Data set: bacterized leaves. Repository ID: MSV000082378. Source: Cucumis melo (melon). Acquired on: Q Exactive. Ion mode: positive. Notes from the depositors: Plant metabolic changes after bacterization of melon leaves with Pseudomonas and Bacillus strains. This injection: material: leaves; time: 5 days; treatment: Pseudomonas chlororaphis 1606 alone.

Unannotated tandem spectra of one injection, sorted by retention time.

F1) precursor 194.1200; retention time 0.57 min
194.1176 100
135.0440 56
130.0218 11
140.0060 5
158.0165 4
107.0492 4
129.0182 1

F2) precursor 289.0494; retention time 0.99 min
261.0547 100
279.0651 35
192.0333 12
215.0490 10
174.0227 7
217.0656 7
243.0441 6
84.9599 4
222.0448 2
233.0594 2

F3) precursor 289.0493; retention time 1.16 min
261.0546 100
279.0651 32
192.0333 13
215.0495 10
217.0656 8
174.0226 8
243.0439 6
84.9598 4
284.0703 4
235.0752 3
244.0280 3
220.0283 3
206.0495 3
222.0439 3
233.0601 3

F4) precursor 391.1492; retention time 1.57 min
391.1482 100
149.0235 21
206.0422 18
204.0635 12
179.0558 12
162.0526 11
373.1363 8
234.0736 8
221.0654 5
331.1259 2
235.0830 2
217.8736 2
310.3875 2
220.0587 2
266.8117 2
258.1054 2
94.8624 1

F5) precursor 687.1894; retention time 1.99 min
409.1107 100
301.0729 38
247.0581 21
185.0427 20
409.1834 12
409.0603 5
503.0289 4
542.1451 3
354.0750 3
182.9377 3
165.8548 3
211.7845 3
255.8469 3
147.0432 2

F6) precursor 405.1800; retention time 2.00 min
208.0684 100
207.0654 63
226.0792 26
176.0422 14
175.0389 8
101.0484 7
149.1247 6

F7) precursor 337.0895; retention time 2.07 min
337.0896 100
274.1069 27
185.0422 21
301.1185 16
175.0365 11
271.1086 9
259.1090 9
227.0818 8
305.1140 8
320.1118 8
319.1298 8
255.1134 5
273.1238 5
287.1015 4
217.0980 4
283.1070 4
241.0976 4
269.0917 4
256.0953 2
106.9433 2

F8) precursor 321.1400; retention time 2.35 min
164.0707 100
182.0813 61
122.0601 19
136.0757 17

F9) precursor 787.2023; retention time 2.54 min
163.0391 100
177.0546 82
343.0816 54
329.0652 49
145.0282 31
313.0699 29
299.0548 28
353.0657 26
367.0827 24
431.0960 11
445.1128 10
395.0749 10
463.1237 9
427.1031 8
397.0899 5
413.0855 5
409.0933 5
383.0742 5
325.0711 4
449.1093 4
339.0874 4
377.0647 4
117.0336 4
135.0439 3
307.0799 3
744.3393 2
288.0049 2

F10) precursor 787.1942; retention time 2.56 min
177.0545 100
329.0661 50
163.0393 37
145.0282 36
299.0557 33
343.0822 26
353.0666 24
449.1065 10
431.0985 10
367.0833 8
313.0698 7
339.0930 6
377.0679 6
720.2132 5
383.0791 5
413.0896 5
395.0747 4
108.1293 4
84.9086 3

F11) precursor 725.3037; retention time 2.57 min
194.0812 100
212.0918 99
204.0656 93
182.0812 27
152.0706 21
166.0863 15
325.1181 14
301.1180 13
357.1446 13
172.0393 12
319.1289 11
333.1441 11
315.1338 5
283.1078 5
200.0916 3
259.1074 3
508.2086 3
138.0915 3
351.1549 3
122.0600 3
323.1025 3
190.0505 2
343.1288 2
124.0756 2

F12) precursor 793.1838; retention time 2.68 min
234.0737 100
793.1877 63
437.0851 35
208.0580 13
455.0938 7
389.1318 6
419.0739 6
761.2537 6
177.0546 6
179.0557 6
305.0443 6
222.0746 4
562.1652 4
650.2797 3
466.3574 3
540.1409 3
209.8081 3
505.6612 3
238.0504 3
203.1082 3
